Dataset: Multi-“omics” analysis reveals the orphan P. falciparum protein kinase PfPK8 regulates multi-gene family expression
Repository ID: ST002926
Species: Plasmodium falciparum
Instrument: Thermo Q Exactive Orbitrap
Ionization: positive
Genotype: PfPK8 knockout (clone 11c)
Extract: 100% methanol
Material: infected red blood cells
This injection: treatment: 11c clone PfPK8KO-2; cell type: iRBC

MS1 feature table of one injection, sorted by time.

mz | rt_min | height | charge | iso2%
100.112 | 8.47 | 1.8e5 | - | -
362.217 | 8.49 | 1.5e5 | - | -
439.180 | 8.49 | 1.4e5 | - | -
196.105 | 8.49 | 1.3e5 | - | -
300.706 | 8.49 | 1.3e5 | - | -
340.204 | 8.50 | 2.7e5 | - | -
599.400 | 8.52 | 3.4e5 | - | -
249.108 | 8.52 | 1.4e5 | - | -
440.250 | 8.54 | 3.1e5 | - | -
194.085 | 8.54 | 1.4e5 | - | -
199.217 | 8.56 | 1.1e5 | - | -
220.118 | 8.57 | 4.0e5 | - | -
285.335 | 8.57 | 1.9e5 | - | -
348.775 | 8.57 | 1.6e5 | - | -
246.133 | 8.57 | 1.5e5 | - | -
213.112 | 8.57 | 1.0e5 | - | -
457.233 | 8.59 | 2.2e5 | - | -
214.144 | 8.59 | 1.1e5 | - | -
144.138 | 8.63 | 4.6e5 | - | -
116.071 | 8.63 | 2.7e5 | - | -
190.107 | 8.63 | 2.7e5 | - | -
340.315 | 8.63 | 2.5e5 | - | -
340.717 | 8.63 | 2.2e5 | - | -
453.276 | 8.63 | 2.1e5 | - | -
104.107 | 8.63 | 1.6e5 | - | -
212.074 | 8.63 | 1.2e5 | - | -
255.145 | 8.65 | 1.5e5 | - | -
265.180 | 8.65 | 1.5e5 | - | -
245.095 | 8.67 | 1.1e5 | - | -
625.283 | 8.68 | 1.1e5 | - | -
239.126 | 8.70 | 6.2e5 | - | -
387.188 | 8.70 | 2.2e5 | - | -
100.112 | 8.70 | 2.0e5 | - | -
277.731 | 8.70 | 1.5e5 | - | -
113.023 | 8.70 | 1.3e5 | - | -
155.106 | 8.70 | 1.3e5 | - | -
231.123 | 8.70 | 1.2e5 | - | -
393.289 | 8.70 | 1.1e5 | - | -
187.144 | 8.70 | 1.1e5 | - | -
215.139 | 8.72 | 1.1e6 | 1 | -
284.331 | 8.72 | 8.1e5 | - | -
132.065 | 8.72 | 4.3e5 | - | -
300.203 | 8.72 | 3.7e5 | - | -
114.055 | 8.72 | 2.4e5 | - | -
99.091 | 8.72 | 1.9e5 | - | -
123.080 | 8.72 | 1.8e5 | - | -
244.263 | 8.72 | 1.7e5 | - | -
224.128 | 8.72 | 1.7e5 | - | -
334.260 | 8.72 | 1.6e5 | - | -
356.754 | 8.72 | 1.4e5 | - | -
122.081 | 8.72 | 1.3e5 | - | -
134.081 | 8.72 | 1.3e5 | - | -
90.055 | 8.72 | 1.1e5 | - | -
377.145 | 8.73 | 3.6e5 | - | -
172.169 | 8.73 | 2.6e5 | - | -
279.059 | 8.73 | 1.7e5 | - | -
313.249 | 8.73 | 1.6e5 | - | -
452.360 | 8.73 | 1.3e5 | - | -
540.249 | 8.73 | 1.3e5 | - | -
247.144 | 8.75 | 1.0e6 | - | -
340.303 | 8.75 | 5.3e5 | - | -
340.225 | 8.75 | 3.6e5 | - | -
248.149 | 8.75 | 3.1e5 | - | -
453.411 | 8.75 | 2.1e5 | - | -
226.144 | 8.75 | 1.8e5 | - | -
97.065 | 8.75 | 1.6e5 | - | -
227.200 | 8.75 | 1.2e5 | - | -
472.175 | 8.75 | 1.1e5 | - | -
340.204 | 8.76 | 3.1e5 | - | -
283.070 | 8.76 | 2.0e5 | - | -
615.244 | 8.76 | 1.2e5 | - | -
278.065 | 8.78 | 1.3e5 | - | -
196.133 | 8.78 | 1.1e5 | - | -
344.165 | 8.81 | 1.8e5 | - | -
600.404 | 8.81 | 1.7e5 | - | -
175.108 | 8.81 | 1.6e5 | - | -
286.310 | 8.81 | 1.5e5 | - | -
260.149 | 8.83 | 2.3e5 | - | -
351.251 | 8.83 | 1.5e5 | - | -
521.168 | 8.83 | 1.3e5 | - | -
356.185 | 8.83 | 1.3e5 | - | -
263.083 | 8.84 | 1.6e5 | - | -
276.181 | 8.84 | 1.2e5 | - | -
262.091 | 8.86 | 3.0e5 | - | -
956.635 | 8.86 | 1.3e5 | - | -
133.072 | 8.87 | 1.5e5 | - | -
304.175 | 8.87 | 1.4e5 | - | -
622.286 | 8.87 | 1.2e5 | - | -
343.160 | 8.89 | 8.0e5 | - | -
984.665 | 8.89 | 1.9e5 | - | -
218.139 | 8.89 | 1.6e5 | - | -
302.565 | 8.89 | 1.6e5 | - | -
517.158 | 8.91 | 1.5e5 | - | -
239.066 | 8.92 | 4.7e5 | - | -
298.347 | 8.92 | 1.9e5 | - | -
581.259 | 8.92 | 1.6e5 | - | -
194.118 | 8.94 | 2.5e5 | - | -
88.076 | 8.94 | 2.0e5 | - | -
260.169 | 8.94 | 1.7e5 | - | -
515.161 | 8.97 | 8.3e5 | 1 | -
123.080 | 8.99 | 1.8e5 | - | -
737.787 | 8.99 | 1.5e5 | - | -
284.222 | 9.00 | 2.2e5 | - | -
477.296 | 9.02 | 3.6e5 | - | -
244.202 | 9.02 | 2.2e5 | - | -
378.212 | 9.04 | 2.0e5 | - | -
835.353 | 9.05 | 2.1e5 | - | -
234.133 | 9.07 | 4.1e5 | - | -
240.083 | 9.07 | 2.8e5 | - | -
214.090 | 9.08 | 5.3e5 | - | -
340.216 | 9.08 | 4.9e5 | - | -
409.211 | 9.08 | 4.3e5 | - | -
161.096 | 9.08 | 3.1e5 | - | -
251.165 | 9.08 | 3.0e5 | - | -
158.154 | 9.08 | 2.0e5 | - | -
222.093 | 9.08 | 2.0e5 | - | -
1091.594 | 9.08 | 1.3e5 | - | -
339.753 | 9.10 | 2.5e5 | - | -
740.283 | 9.10 | 1.2e5 | - | -
637.386 | 9.11 | 1.9e5 | - | -
720.295 | 9.13 | 7.1e5 | - | -
477.147 | 9.13 | 5.4e5 | - | -
853.503 | 9.15 | 6.9e5 | 1 | -
482.197 | 9.15 | 2.6e5 | - | -
240.142 | 9.15 | 2.2e5 | - | -
100.076 | 9.16 | 8.5e5 | - | -
937.413 | 9.16 | 3.7e5 | - | -
958.394 | 9.16 | 3.7e5 | - | -
413.206 | 9.16 | 3.5e5 | - | -
268.104 | 9.16 | 3.4e5 | - | -
229.155 | 9.16 | 2.3e5 | - | -
343.307 | 9.16 | 2.1e5 | - | -
719.304 | 9.16 | 1.4e5 | - | -
443.223 | 9.18 | 4.3e5 | - | -
681.322 | 9.18 | 3.9e5 | - | -
192.138 | 9.18 | 3.0e5 | - | -
607.240 | 9.18 | 2.6e5 | - | -
104.107 | 9.18 | 1.1e5 | - | -
239.059 | 9.19 | 9.3e5 | - | -
477.262 | 9.19 | 7.0e5 | - | -
526.373 | 9.19 | 3.5e5 | 2 | -
936.412 | 9.21 | 5.7e5 | - | -
99.092 | 9.21 | 5.7e5 | - | -
279.159 | 9.21 | 4.0e5 | - | -
312.265 | 9.21 | 3.3e5 | - | -
222.139 | 9.21 | 2.0e5 | - | -
244.173 | 9.23 | 1.1e5 | - | -
259.165 | 9.24 | 9.8e5 | 1 | -
357.283 | 9.24 | 3.8e5 | - | -
239.015 | 9.26 | 4.9e5 | - | -
250.188 | 9.26 | 3.4e5 | - | -
362.217 | 9.26 | 1.6e5 | - | -
204.122 | 9.26 | 1.1e5 | - | -
372.270 | 9.27 | 1.6e5 | - | -
477.147 | 9.29 | 1.1e6 | - | -
477.278 | 9.29 | 9.0e5 | - | -
179.106 | 9.29 | 4.7e5 | - | -
299.712 | 9.29 | 3.8e5 | - | -
216.159 | 9.29 | 3.4e5 | - | -
232.154 | 9.29 | 3.3e5 | - | -
298.151 | 9.29 | 3.2e5 | - | -
358.236 | 9.30 | 1.4e5 | - | -
151.096 | 9.30 | 1.2e5 | - | -
239.003 | 9.32 | 6.4e5 | - | -
104.107 | 9.32 | 1.5e5 | - | -
318.190 | 9.34 | 1.3e5 | - | -
738.288 | 9.35 | 1.0e6 | - | -
977.382 | 9.35 | 6.4e5 | - | -
299.221 | 9.35 | 3.8e5 | - | -
245.150 | 9.35 | 3.5e5 | - | -
221.096 | 9.35 | 3.1e5 | - | -
370.200 | 9.35 | 2.9e5 | - | -
255.146 | 9.35 | 2.9e5 | - | -
224.128 | 9.35 | 1.9e5 | - | -
212.085 | 9.35 | 1.8e5 | - | -
414.234 | 9.37 | 6.4e5 | - | -
240.135 | 9.37 | 5.0e5 | - | -
493.243 | 9.37 | 2.4e5 | - | -
343.175 | 9.37 | 1.4e5 | - | -
477.317 | 9.38 | 3.8e5 | - | -
227.677 | 9.38 | 2.8e5 | - | -
239.045 | 9.41 | 3.1e5 | - | -
412.797 | 9.43 | 5.1e5 | - | -
964.392 | 9.43 | 3.8e5 | - | -
130.966 | 9.43 | 2.9e5 | - | -
1084.442 | 9.43 | 2.6e5 | - | -
846.341 | 9.43 | 1.8e5 | - | -
219.097 | 9.45 | 4.9e5 | - | -
244.201 | 9.45 | 1.5e5 | - | -
652.334 | 9.46 | 3.9e5 | - | -
200.200 | 9.46 | 2.8e5 | - | -
1192.155 | 9.48 | 1.9e5 | - | -
250.119 | 9.49 | 3.4e5 | - | -
1083.440 | 9.49 | 1.6e5 | - | -
123.055 | 9.49 | 1.2e5 | - | -
235.689 | 9.51 | 7.1e5 | - | -
762.598 | 9.51 | 6.4e5 | - | -
146.980 | 9.51 | 5.5e5 | - | -
477.093 | 9.51 | 5.0e5 | - | -
845.342 | 9.51 | 4.4e5 | - | -
1074.450 | 9.51 | 3.9e5 | - | -
251.164 | 9.51 | 1.4e5 | - | -
213.098 | 9.53 | 6.9e5 | - | -
88.075 | 9.53 | 6.2e5 | - | -
214.090 | 9.53 | 4.9e5 | - | -
231.170 | 9.53 | 4.5e5 | - | -
144.138 | 9.53 | 4.2e5 | - | -
1112.465 | 9.54 | 3.9e5 | 3 | -
100.112 | 9.54 | 1.7e5 | - | -
341.764 | 9.56 | 1.1e6 | - | -
216.159 | 9.56 | 2.1e5 | - | -
230.140 | 9.56 | 1.8e5 | - | -
242.115 | 9.56 | 1.7e5 | - | -
348.257 | 9.57 | 6.4e5 | - | -
225.098 | 9.57 | 6.1e5 | - | -
223.096 | 9.57 | 3.7e5 | - | -
114.055 | 9.57 | 1.9e5 | - | -
239.058 | 9.60 | 1.0e6 | - | -
124.087 | 9.60 | 4.3e5 | - | -
136.062 | 9.64 | 7.6e5 | - | -
956.403 | 9.65 | 7.8e5 | - | -
1192.832 | 9.65 | 6.9e5 | - | -
1073.951 | 9.65 | 6.1e5 | - | -
964.892 | 9.65 | 2.2e5 | - | -
954.902 | 9.67 | 7.4e5 | - | -
835.853 | 9.67 | 6.5e5 | - | -
243.106 | 9.67 | 5.0e5 | - | -
1033.433 | 9.68 | 6.3e5 | - | -
340.216 | 9.68 | 6.2e5 | - | -
485.333 | 9.68 | 2.5e5 | - | -
250.188 | 9.68 | 2.2e5 | - | -
239.208 | 9.70 | 1.2e6 | - | -
581.297 | 9.70 | 7.9e5 | - | -
789.619 | 9.70 | 2.4e5 | - | -
169.086 | 9.70 | 2.2e5 | - | -
476.931 | 9.70 | 2.1e5 | - | -
113.107 | 9.72 | 2.3e5 | - | -
88.075 | 9.73 | 6.6e5 | - | -
300.204 | 9.73 | 5.3e5 | - | -
1074.449 | 9.73 | 4.9e5 | - | -
339.252 | 9.73 | 2.0e5 | - | -
179.106 | 9.75 | 6.2e5 | - | -
1193.500 | 9.75 | 5.3e5 | - | -
212.103 | 9.75 | 1.5e5 | - | -
739.283 | 9.78 | 5.1e5 | - | -
101.071 | 9.78 | 3.1e5 | - | -
746.511 | 9.78 | 2.1e5 | - | -
218.138 | 9.79 | 2.7e5 | - | -
964.893 | 9.79 | 1.9e5 | - | -
1112.468 | 9.81 | 6.4e5 | - | -
1192.000 | 9.81 | 6.2e5 | 2 | -
319.140 | 9.81 | 2.2e5 | - | -
374.236 | 9.83 | 8.0e5 | - | -
477.110 | 9.86 | 1.0e6 | - | -
1113.466 | 9.86 | 4.5e5 | - | -
104.070 | 9.86 | 4.3e5 | - | -
816.703 | 9.87 | 3.8e5 | - | -
789.620 | 9.87 | 2.1e5 | - | -
242.115 | 9.87 | 1.8e5 | - | -
152.037 | 9.89 | 5.8e5 | - | -
746.569 | 9.89 | 4.5e5 | - | -
245.150 | 9.89 | 2.5e5 | - | -
836.354 | 9.90 | 5.2e5 | - | -
1192.835 | 9.92 | 3.3e5 | - | -
500.190 | 9.93 | 5.3e5 | - | -
402.267 | 9.93 | 4.4e5 | - | -
300.204 | 9.93 | 3.9e5 | - | -
719.300 | 9.93 | 3.4e5 | - | -
234.133 | 9.93 | 2.3e5 | - | -
1033.100 | 9.93 | 2.0e5 | - | -
239.196 | 9.95 | 9.0e5 | - | -
243.105 | 9.95 | 3.8e5 | - | -
923.397 | 9.96 | 5.9e5 | - | -
964.392 | 9.96 | 4.9e5 | - | -
413.789 | 9.96 | 4.8e5 | - | -
419.204 | 9.96 | 2.3e5 | - | -
299.221 | 9.98 | 5.2e5 | - | -
224.128 | 9.98 | 3.8e5 | - | -
845.845 | 9.98 | 1.9e5 | - | -
111.044 | 9.98 | 1.5e5 | - | -
477.293 | 10.00 | 1.1e6 | - | -
685.300 | 10.00 | 9.0e5 | - | -
804.349 | 10.00 | 7.4e5 | 2 | -
179.106 | 10.00 | 5.5e5 | - | -
357.283 | 10.00 | 4.7e5 | - | -
893.392 | 10.00 | 3.9e5 | - | -
216.159 | 10.00 | 1.9e5 | - | -
230.140 | 10.00 | 1.9e5 | - | -
258.279 | 10.01 | 1.0e6 | - | -
200.097 | 10.01 | 6.2e5 | - | -
271.319 | 10.01 | 5.8e5 | - | -
249.108 | 10.01 | 4.2e5 | - | -
312.265 | 10.01 | 2.1e5 | - | -
166.050 | 10.03 | 3.4e5 | - | -
148.060 | 10.03 | 2.0e5 | - | -
657.297 | 10.06 | 4.8e5 | - | -
243.107 | 10.06 | 1.6e5 | - | -
239.209 | 10.07 | 8.1e5 | - | -
509.417 | 10.07 | 4.3e5 | - | -
241.154 | 10.09 | 5.0e5 | - | -
1033.433 | 10.09 | 2.5e5 | - | -
119.035 | 10.11 | 2.2e5 | - | -
954.901 | 10.12 | 6.9e5 | - | -
789.618 | 10.12 | 2.0e5 | - | -
130.966 | 10.12 | 1.7e5 | - | -
1112.802 | 10.14 | 2.3e5 | - | -
718.537 | 10.14 | 1.9e5 | - | -
329.182 | 10.14 | 1.7e5 | - | -
223.096 | 10.14 | 1.4e5 | - | -
273.084 | 10.15 | 1.2e6 | - | -
412.797 | 10.15 | 4.6e5 | - | -
198.149 | 10.15 | 2.0e5 | - | -
177.127 | 10.17 | 5.1e5 | - | -
923.898 | 10.17 | 4.4e5 | - | -
340.237 | 10.17 | 2.7e5 | - | -
161.096 | 10.17 | 2.2e5 | - | -
137.057 | 10.18 | 1.2e6 | - | -
348.257 | 10.18 | 4.5e5 | - | -
976.385 | 10.20 | 7.8e5 | - | -
406.183 | 10.20 | 6.2e5 | - | -
169.086 | 10.20 | 3.8e5 | - | -
216.159 | 10.20 | 2.4e5 | - | -
813.683 | 10.20 | 2.3e5 | - | -
229.155 | 10.21 | 5.0e5 | - | -
214.090 | 10.21 | 4.7e5 | - | -
715.354 | 10.21 | 2.6e5 | - | -
762.597 | 10.21 | 2.4e5 | - | -
137.034 | 10.23 | 9.3e5 | - | -
880.381 | 10.23 | 5.9e5 | - | -
964.391 | 10.23 | 5.7e5 | - | -
234.134 | 10.23 | 2.8e5 | - | -
240.082 | 10.24 | 7.8e5 | - | -
88.076 | 10.24 | 5.7e5 | - | -
241.075 | 10.24 | 4.0e5 | - | -
1034.431 | 10.24 | 2.2e5 | - | -
797.842 | 10.26 | 4.4e5 | 2 | -
478.135 | 10.31 | 5.2e5 | - | -
250.119 | 10.31 | 4.3e5 | - | -
213.099 | 10.32 | 9.2e5 | - | -
228.269 | 10.32 | 2.5e5 | - | -
696.539 | 10.34 | 1.1e6 | - | -
284.164 | 10.34 | 8.2e5 | - | -
146.081 | 10.34 | 6.6e5 | - | -
1272.199 | 10.34 | 6.3e5 | - | -
339.253 | 10.34 | 6.0e5 | - | -
425.207 | 10.35 | 1.0e6 | - | -
477.089 | 10.35 | 9.6e5 | - | -
1192.998 | 10.35 | 7.6e5 | 2 | -
235.689 | 10.37 | 9.5e5 | - | -
171.149 | 10.37 | 8.3e5 | - | -
148.060 | 10.37 | 2.9e5 | - | -
279.159 | 10.37 | 2.7e5 | - | -
719.302 | 10.38 | 6.8e5 | - | -
348.257 | 10.38 | 5.3e5 | - | -
455.350 | 10.41 | 7.3e5 | - | -
242.114 | 10.41 | 3.8e5 | - | -
1271.534 | 10.43 | 7.1e5 | - | -
88.075 | 10.45 | 8.7e5 | - | -
477.479 | 10.45 | 4.9e5 | - | -
476.942 | 10.45 | 3.1e5 | - | -
453.318 | 10.45 | 2.3e5 | - | -
1191.837 | 10.46 | 8.1e5 | 3 | -
243.105 | 10.46 | 3.4e5 | - | -
124.087 | 10.46 | 2.4e5 | - | -
119.300 | 10.48 | 1.1e6 | - | -
152.037 | 10.49 | 1.1e6 | - | -
221.096 | 10.49 | 4.0e5 | - | -
1033.435 | 10.51 | 8.6e5 | - | -
451.197 | 10.51 | 6.0e5 | - | -
1033.100 | 10.52 | 1.1e6 | 1 | -
1112.469 | 10.52 | 9.3e5 | 1 | -
1112.800 | 10.52 | 7.9e5 | 3 | -
105.933 | 10.52 | 7.2e5 | - | -
131.118 | 10.52 | 4.0e5 | - | -
146.980 | 10.52 | 3.1e5 | - | -
106.045 | 10.52 | 2.7e5 | - | -
1192.838 | 10.55 | 1.1e6 | - | -
1272.201 | 10.57 | 7.4e5 | - | -
1033.769 | 10.57 | 7.1e5 | 3 | -
122.096 | 10.60 | 6.2e5 | - | -
113.107 | 10.60 | 3.3e5 | - | -
284.164 | 10.63 | 6.5e5 | - | -
240.141 | 10.66 | 5.8e5 | - | -
235.689 | 10.66 | 5.6e5 | - | -
171.149 | 10.67 | 1.1e6 | - | -
462.349 | 10.67 | 4.1e5 | - | -
341.764 | 10.69 | 9.6e5 | - | -
240.083 | 10.69 | 6.3e5 | - | -
753.256 | 10.69 | 4.6e5 | - | -
412.797 | 10.69 | 4.4e5 | - | -
726.290 | 10.69 | 4.3e5 | - | -
258.279 | 10.69 | 4.0e5 | - | -
607.241 | 10.69 | 2.2e5 | - | -
131.118 | 10.69 | 1.6e5 | - | -
515.160 | 10.71 | 9.7e5 | - | -
388.252 | 10.71 | 8.7e5 | - | -
455.217 | 10.71 | 7.5e5 | - | -
372.249 | 10.71 | 6.5e5 | 1 | -
413.789 | 10.71 | 4.6e5 | - | -
247.166 | 10.71 | 4.4e5 | - | -
